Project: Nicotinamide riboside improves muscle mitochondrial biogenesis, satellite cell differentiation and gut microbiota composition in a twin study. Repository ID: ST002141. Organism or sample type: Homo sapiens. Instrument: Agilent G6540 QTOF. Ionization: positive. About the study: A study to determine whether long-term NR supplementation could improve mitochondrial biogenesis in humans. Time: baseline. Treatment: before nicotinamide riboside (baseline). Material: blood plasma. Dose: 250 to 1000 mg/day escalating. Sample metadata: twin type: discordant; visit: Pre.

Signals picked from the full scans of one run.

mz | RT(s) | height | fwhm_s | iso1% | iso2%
146.980 | 279 | 2.9e3 | 50 | - | -
566.888 | 283 | 8.4e3 | 9 | 11 | 5
226.952 | 284 | 8.8e4 | 5 | 4 | 1
90.977 | 284 | 7.7e4 | 6 | 2 | 1
158.964 | 284 | 3.3e4 | 5 | 3 | -
362.927 | 284 | 1.6e4 | 7 | 6 | -
430.914 | 284 | 1.4e4 | 7 | 10 | 5
282.121 | 284 | 3.2e3 | 5 | 21 | -
294.939 | 284 | 1.3e4 | 5 | 6 | -
498.901 | 284 | 1.1e4 | 7 | 10 | -
702.863 | 284 | 6.0e3 | 12 | 17 | 6
838.838 | 284 | 5.4e3 | 12 | 19 | -
1042.799 | 284 | 4.5e3 | 10 | - | -
105.042 | 284 | 4.3e3 | 10 | - | -
634.876 | 285 | 7.4e3 | 9 | - | -
770.850 | 285 | 6.2e3 | 10 | 15 | -
1178.774 | 285 | 3.5e3 | 10 | - | -
64.016 | 285 | 2.9e4 | 10 | 4 | -
906.825 | 287 | 4.9e3 | 10 | 22 | -
974.813 | 287 | 4.7e3 | 10 | 20 | 10
1110.787 | 287 | 4.3e3 | 10 | 18 | -
1246.761 | 287 | 3.6e3 | 10 | - | -
1450.725 | 287 | 3.0e3 | 9 | - | -
1382.736 | 287 | 3.0e3 | 10 | 31 | -
1518.711 | 288 | 2.5e3 | 9 | 26 | -
1314.748 | 288 | 3.5e3 | 9 | - | -
161.128 | 291 | 3.2e3 | 5 | 19 | -
150.058 | 293 | 1.2e4 | 3 | - | -
144.982 | 298 | 4.8e3 | 15 | - | -
203.139 | 298 | 6.5e3 | 3 | - | -
213.000 | 302 | 6.2e3 | 4 | - | -
403.009 | 303 | 5.1e3 | 3 | 17 | -
593.019 | 303 | 2.9e3 | 3 | - | -
118.086 | 307 | 1.6e5 | 2 | 6 | 1
72.081 | 307 | 3.8e4 | 2 | 5 | -
510.302 | 307 | 6.1e3 | 3 | 28 | -
532.285 | 307 | 3.5e3 | 2 | - | -
148.097 | 307 | 2.5e3 | 3 | - | -
162.113 | 308 | 2.5e6 | 3 | 7 | 1
184.095 | 308 | 1.1e4 | 3 | 7 | -
116.071 | 309 | 5.6e5 | 3 | 5 | -
70.065 | 309 | 5.1e4 | 3 | 5 | -
160.035 | 309 | 1.4e4 | 2 | - | -
138.053 | 309 | 9.4e3 | 3 | 8 | -
158.964 | 309 | 3.9e3 | 4 | - | -
296.009 | 309 | 2.7e3 | 4 | - | -
438.379 | 311 | 2.6e3 | 99 | - | -
146.081 | 311 | 2.6e3 | 4 | - | -
229.155 | 314 | 1.1e4 | 7 | 13 | -
205.069 | 315 | 3.7e4 | 4 | 8 | 2
226.045 | 320 | 3.7e3 | 3 | - | -
430.162 | 320 | 3.2e3 | 16 | - | -
182.081 | 320 | 8.8e4 | 3 | 11 | 1
204.062 | 320 | 2.6e4 | 2 | - | -
165.055 | 320 | 8.5e3 | 3 | 9 | -
136.075 | 320 | 7.3e3 | 3 | - | -
220.037 | 320 | 6.5e3 | 3 | - | -
221.096 | 321 | 1.8e4 | 3 | - | -
243.078 | 321 | 7.1e3 | 3 | 16 | -
293.057 | 323 | 1.4e4 | 3 | - | -
271.075 | 323 | 4.7e3 | 3 | - | -
360.324 | 324 | 8.0e3 | 17 | - | -
383.117 | 325 | 1.0e5 | 13 | - | -
144.102 | 325 | 2.8e3 | 3 | - | -
195.123 | 326 | 3.4e3 | 66 | - | -
180.087 | 326 | 2.9e3 | 11 | - | -
384.120 | 328 | 1.4e4 | 14 | 28 | -
104.071 | 328 | 6.6e3 | 19 | 8 | -
487.267 | 328 | 2.0e4 | 2 | 27 | -
509.247 | 328 | 4.8e3 | 2 | - | -
173.092 | 329 | 4.4e3 | 3 | - | -
203.053 | 331 | 3.1e5 | 12 | 7 | 1
198.098 | 331 | 7.7e3 | 13 | - | -
361.327 | 331 | 2.7e3 | 13 | - | -
219.027 | 332 | 2.2e4 | 13 | - | -
474.720 | 332 | 5.9e3 | 6 | 58 | -
926.449 | 332 | 3.4e3 | 6 | 69 | 17
904.467 | 332 | 3.0e3 | 7 | 57 | 26
126.022 | 335 | 5.2e3 | 3 | - | -
169.986 | 335 | 4.4e3 | 4 | - | -
252.078 | 339 | 2.7e3 | 4 | - | -
345.130 | 339 | 9.4e3 | 2 | 16 | -
230.096 | 339 | 6.6e3 | 3 | 11 | -
350.085 | 339 | 5.4e3 | 2 | 15 | -
372.068 | 339 | 4.3e3 | 2 | - | -
152.071 | 339 | 2.9e3 | 3 | - | -
224.129 | 340 | 8.3e3 | 5 | 15 | -
162.113 | 340 | 7.2e3 | 3 | 10 | -
226.952 | 340 | 3.4e3 | 3 | - | -
122.081 | 343 | 1.3e5 | 6 | 5 | 2
104.071 | 343 | 7.5e3 | 6 | - | -
303.146 | 345 | 1.0e4 | 3 | 20 | -
154.059 | 346 | 6.5e3 | 3 | - | -
132.077 | 347 | 3.3e5 | 2 | 5 | 1
263.146 | 347 | 1.3e4 | 2 | - | -
146.081 | 349 | 3.4e3 | 3 | - | -
90.055 | 351 | 6.4e4 | 2 | 3 | -
904.467 | 351 | 4.6e3 | 3 | 43 | 15
269.161 | 351 | 1.1e4 | 3 | 11 | -
217.130 | 351 | 4.5e3 | 3 | - | -
189.124 | 352 | 6.9e3 | 3 | - | -
83.060 | 354 | 5.2e3 | 3 | - | -
129.066 | 354 | 1.1e5 | 3 | 7 | -
118.061 | 355 | 1.5e4 | 3 | 7 | -
147.113 | 355 | 3.0e3 | 4 | - | -
120.065 | 359 | 5.1e4 | 2 | - | -
74.060 | 359 | 7.2e3 | 3 | - | -
294.101 | 359 | 3.9e3 | 2 | - | -
102.055 | 359 | 3.5e3 | 4 | - | -
175.108 | 361 | 1.4e4 | 3 | 13 | -
134.081 | 365 | 4.7e3 | 3 | - | -
76.039 | 367 | 1.1e4 | 3 | - | -
269.124 | 370 | 3.4e3 | 3 | - | -
494.201 | 370 | 9.6e3 | 2 | 29 | -
300.109 | 373 | 2.9e3 | 2 | - | -
166.054 | 376 | 2.8e3 | 3 | - | -
455.236 | 377 | 6.4e3 | 4 | 57 | -
84.044 | 378 | 7.7e3 | 3 | - | -
909.462 | 378 | 5.7e3 | 2 | 54 | 21
191.040 | 378 | 4.1e3 | 5 | - | -
264.120 | 378 | 3.0e3 | 2 | - | -
147.077 | 379 | 5.5e5 | 4 | 6 | 1
130.050 | 379 | 1.3e5 | 3 | 5 | -
169.059 | 379 | 2.1e4 | 3 | 7 | -
185.032 | 379 | 4.3e3 | 3 | - | -
101.071 | 379 | 4.0e3 | 4 | - | -
229.119 | 379 | 2.9e3 | 6 | - | -
410.050 | 379 | 2.7e3 | 4 | 26 | -
639.362 | 381 | 3.3e3 | 4 | 73 | -
426.579 | 381 | 3.2e3 | 4 | 81 | -
122.081 | 382 | 2.2e4 | 38 | - | -
322.188 | 382 | 7.3e3 | 2 | 19 | -
106.050 | 382 | 4.3e3 | 3 | - | -
190.118 | 382 | 2.8e3 | 3 | - | -
188.176 | 383 | 7.7e3 | 2 | - | -
258.110 | 384 | 2.9e4 | 3 | 11 | 1
133.061 | 385 | 2.0e4 | 3 | 5 | -
479.069 | 385 | 2.5e3 | 2 | - | -
347.017 | 386 | 2.9e4 | 8 | 15 | 3
315.080 | 386 | 1.5e4 | 6 | 12 | -
293.099 | 387 | 8.9e4 | 4 | 12 | 2
693.026 | 387 | 1.1e4 | 7 | 30 | 9
692.019 | 387 | 8.4e3 | 7 | - | -
147.113 | 387 | 6.2e3 | 4 | 9 | -
1038.029 | 387 | 5.7e3 | 6 | 96 | 35
1037.025 | 387 | 3.2e3 | 6 | - | -
715.007 | 387 | 3.0e3 | 9 | 39 | -
346.010 | 387 | 1.1e4 | 8 | - | -
714.002 | 388 | 2.7e3 | 9 | - | -
1060.010 | 389 | 2.7e3 | 7 | - | -
170.093 | 389 | 6.1e4 | 6 | 9 | -
368.999 | 389 | 4.2e3 | 18 | - | -
124.087 | 390 | 4.5e3 | 7 | 8 | -
494.202 | 392 | 3.9e4 | 2 | 23 | 5
148.060 | 392 | 2.4e4 | 3 | - | -
176.103 | 393 | 1.1e5 | 2 | 6 | -
159.077 | 393 | 2.5e4 | 2 | 7 | -
288.204 | 393 | 8.0e3 | 2 | 14 | -
198.085 | 393 | 4.0e3 | 3 | - | -
522.114 | 393 | 3.3e3 | 3 | 32 | -
264.119 | 394 | 3.8e3 | 2 | - | -
219.097 | 394 | 2.5e3 | 4 | - | -
203.150 | 395 | 1.2e4 | 7 | 9 | -
217.082 | 404 | 9.5e3 | 3 | - | -
655.374 | 406 | 2.9e3 | 4 | 95 | -
465.246 | 414 | 3.0e3 | 3 | 23 | -
530.789 | 417 | 4.1e3 | 7 | 18 | -
189.160 | 417 | 5.6e3 | 3 | - | -
227.114 | 419 | 1.0e4 | 3 | 12 | -
110.071 | 419 | 9.4e3 | 5 | 10 | -
178.059 | 419 | 4.0e3 | 4 | 13 | -
156.077 | 419 | 1.7e5 | 5 | 8 | 1
161.128 | 419 | 3.8e3 | 3 | - | -
189.135 | 421 | 3.1e3 | 3 | - | -
170.093 | 424 | 1.0e4 | 4 | 11 | -
175.119 | 428 | 1.6e5 | 3 | 8 | 1
147.113 | 438 | 8.4e4 | 2 | 7 | -
130.086 | 438 | 1.1e4 | 2 | - | -
133.097 | 441 | 2.2e4 | 3 | 6 | -
116.071 | 441 | 6.5e3 | 3 | - | -
115.086 | 441 | 3.2e3 | 3 | - | -
151.035 | 456 | 5.1e3 | 6 | - | -
349.018 | 461 | 4.9e3 | 3 | - | -
293.098 | 477 | 9.6e3 | 3 | - | -
167.013 | 489 | 7.2e3 | 14 | 10 | -
125.986 | 489 | 6.7e3 | 10 | 4 | -
255.944 | 489 | 4.8e3 | 6 | - | -
214.918 | 489 | 3.5e3 | 7 | - | -
420.006 | 504 | 2.9e3 | 3 | - | -
192.139 | 632 | 3.2e3 | 202 | - | -
436.342 | 632 | 2.9e3 | 86 | - | -
391.284 | 636 | 6.8e3 | 151 | - | -
195.123 | 636 | 5.7e3 | 41 | - | -
194.118 | 639 | 5.0e3 | 339 | - | -
663.454 | 642 | 7.7e3 | 4 | 41 | 13
565.567 | 643 | 2.5e3 | 6 | 31 | -
604.385 | 662 | 3.6e3 | 23 | - | -
604.385 | 746 | 4.0e3 | 2 | 36 | -
